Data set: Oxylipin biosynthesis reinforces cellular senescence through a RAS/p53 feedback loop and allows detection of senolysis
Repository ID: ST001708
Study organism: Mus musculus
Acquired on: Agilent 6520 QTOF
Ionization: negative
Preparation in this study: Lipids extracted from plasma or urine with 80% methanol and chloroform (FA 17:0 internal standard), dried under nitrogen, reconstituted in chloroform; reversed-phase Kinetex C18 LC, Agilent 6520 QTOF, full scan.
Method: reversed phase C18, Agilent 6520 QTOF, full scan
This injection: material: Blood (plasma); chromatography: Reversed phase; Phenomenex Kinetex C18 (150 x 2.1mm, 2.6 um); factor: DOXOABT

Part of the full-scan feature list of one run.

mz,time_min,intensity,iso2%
271.176,17.16,2.0e3,-
213.149,17.18,1.8e3,-
299.202,17.18,1.4e3,-
685.354,17.18,1.3e3,-
317.209,17.18,1.2e3,-
139.074,17.20,1.3e3,-
111.080,17.21,1.5e3,-
127.072,17.21,1.3e3,-
185.189,17.23,3.0e3,-
257.180,17.23,1.3e3,-
141.052,17.26,1.6e3,-
319.228,17.26,1.3e3,-
185.185,17.28,2.2e3,-
707.142,17.28,1.6e3,-
381.241,17.28,1.4e3,-
409.277,17.28,1.2e3,-
713.359,17.28,1.2e3,-
701.364,17.33,1.4e3,-
281.243,17.35,1.8e3,-
325.236,17.35,1.8e3,-
653.170,17.35,1.7e3,-
247.169,17.36,2.0e3,-
1112.983,17.36,1.4e3,-
388.155,17.40,1.5e3,-
325.231,17.45,1.5e3,-
293.211,17.45,1.3e3,-
186.103,17.48,2.2e3,-
229.178,17.48,1.7e3,-
655.375,17.48,1.4e3,-
341.264,17.50,2.5e3,-
319.215,17.50,1.7e3,-
343.221,17.50,1.6e3,-
177.096,17.52,2.3e3,-
155.106,17.52,1.8e3,-
302.168,17.53,1.3e3,-
141.089,17.57,1.9e3,-
319.220,17.57,1.8e3,-
221.151,17.57,1.3e3,-
1036.994,17.58,1.6e3,-
149.009,17.62,1.5e3,-
361.190,17.63,3.4e3,-
453.294,17.63,2.0e3,-
165.041,17.63,1.3e3,-
983.024,17.63,1.2e3,-
400.325,17.68,2.4e3,-
115.039,17.72,1.4e3,-
89.024,17.72,1.2e3,-
284.265,17.73,2.6e3,-
285.031,17.73,2.4e3,-
713.362,17.73,1.2e3,-
139.076,17.77,2.0e3,-
155.071,17.77,1.3e3,-
683.361,17.78,2.0e3,-
213.183,17.80,2.2e3,-
353.261,17.82,1.3e3,-
281.247,17.84,2.0e3,-
671.366,17.84,1.4e3,-
1036.994,17.84,1.3e3,-
711.376,17.84,1.2e3,-
153.091,17.87,1.5e3,-
127.072,17.87,1.3e3,-
541.307,17.89,1.3e3,-
357.237,17.90,1.8e3,-
169.085,17.90,1.3e3,-
300.258,17.99,2.2e3,-
281.243,18.00,1.9e3,-
317.209,18.00,1.3e3,-
343.227,18.02,3.1e3,-
141.088,18.02,1.5e3,-
213.177,18.04,2.1e3,-
571.308,18.04,1.3e3,-
125.096,18.07,2.4e3,-
281.247,18.07,1.6e3,-
217.089,18.07,1.5e3,-
101.003,18.10,1.6e3,-
319.224,18.14,1.9e3,-
301.145,18.14,1.3e3,-
139.075,18.16,1.8e3,-
141.051,18.21,1.8e3,-
139.109,18.22,1.3e3,-
123.080,18.22,1.3e3,-
551.308,18.24,1.3e3,-
199.167,18.27,2.2e3,-
298.191,18.29,2.0e3,-
362.939,18.29,1.7e3,-
657.366,18.29,1.2e3,-
669.374,18.34,1.9e3,-
599.333,18.34,1.4e3,-
659.383,18.34,1.3e3,-
251.150,18.36,2.7e3,-
153.091,18.37,1.5e3,-
361.259,18.39,2.9e3,-
269.207,18.39,1.3e3,-
313.220,18.41,2.2e3,-
141.053,18.42,1.8e3,-
249.963,18.44,1.9e3,-
785.429,18.44,1.5e3,-
599.362,18.46,1.3e3,-
125.059,18.46,1.2e3,-
341.191,18.48,3.2e3,-
127.073,18.48,1.3e3,-
157.086,18.48,1.2e3,-
285.186,18.49,2.6e3,-
185.188,18.49,2.4e3,-
309.189,18.49,1.9e3,-
539.327,18.49,1.7e3,-
965.997,18.49,1.2e3,-
621.391,18.51,1.5e3,-
699.375,18.54,1.8e3,-
655.380,18.54,1.5e3,-
703.380,18.54,1.4e3,-
301.208,18.56,2.6e3,-
129.056,18.56,2.6e3,-
319.225,18.56,1.4e3,-
194.988,18.59,2.8e3,-
713.361,18.59,2.0e3,-
639.373,18.59,1.3e3,-
378.918,18.59,1.3e3,-
655.547,18.64,1.5e3,-
199.166,18.66,1.7e3,-
425.318,18.66,1.4e3,-
277.177,18.66,1.4e3,-
96.960,18.68,1.4e3,-
195.138,18.68,1.2e3,-
85.065,18.68,1.2e3,-
1055.943,18.73,1.6e3,-
269.212,18.74,3.0e3,-
345.238,18.74,1.4e3,-
321.175,18.74,1.2e3,-
1054.289,18.80,1.7e3,-
799.432,18.80,1.2e3,-
345.243,18.81,1.6e3,-
157.083,18.83,1.3e3,-
315.223,18.85,2.2e3,-
153.088,18.88,1.3e3,-
425.322,18.88,1.2e3,-
1055.291,18.90,1.2e3,-
268.954,18.91,1.8e3,-
115.038,18.93,1.5e3,-
277.184,18.93,1.3e3,-
703.367,18.95,1.2e3,-
1112.983,18.96,1.4e3,-
371.201,18.98,1.5e3,-
101.004,18.98,1.3e3,-
395.225,19.00,3.4e3,-
449.200,19.00,2.8e3,-
355.208,19.01,2.1e3,-
284.933,19.01,1.3e3,-
141.054,19.03,1.7e3,-
221.154,19.03,1.2e3,-
299.252,19.05,1.7e3,-
217.003,19.05,1.6e3,-
261.135,19.05,1.3e3,-
277.181,19.06,1.6e3,-
169.087,19.06,1.4e3,-
281.245,19.10,1.8e3,-
155.105,19.13,1.8e3,-
101.004,19.13,1.5e3,-
1036.996,19.15,1.2e3,-
101.007,19.23,1.3e3,-
217.003,19.25,1.8e3,-
281.246,19.27,1.5e3,-
383.219,19.30,1.9e3,-
785.424,19.30,1.9e3,-
799.409,19.35,1.4e3,-
343.208,19.38,1.7e3,-
375.274,19.40,2.9e3,-
213.150,19.40,1.6e3,-
257.164,19.40,1.4e3,-
281.244,19.42,1.5e3,-
339.289,19.45,3.1e3,-
383.223,19.45,3.0e3,-
285.031,19.50,2.6e3,-
362.941,19.50,2.2e3,-
303.210,19.50,1.5e3,-
783.430,19.50,1.4e3,-
471.308,19.50,1.4e3,-
498.916,19.50,1.2e3,-
170.944,19.52,1.6e3,-
325.258,19.52,1.3e3,-
395.247,19.54,2.0e3,-
115.039,19.54,1.7e3,-
437.197,19.55,2.1e3,-
101.003,19.59,1.5e3,-
487.256,19.60,3.2e3,-
186.103,19.60,2.5e3,-
655.549,19.60,2.2e3,-
197.963,19.64,1.9e3,-
687.399,19.65,2.8e3,-
229.174,19.65,1.6e3,-
223.028,19.69,1.8e3,-
155.070,19.69,1.3e3,-
801.410,19.70,2.5e3,-
281.248,19.70,1.9e3,-
653.379,19.70,1.3e3,-
321.178,19.70,1.3e3,-
241.216,19.72,2.6e3,-
687.410,19.75,3.3e3,-
683.383,19.75,1.2e3,-
268.956,19.77,1.6e3,-
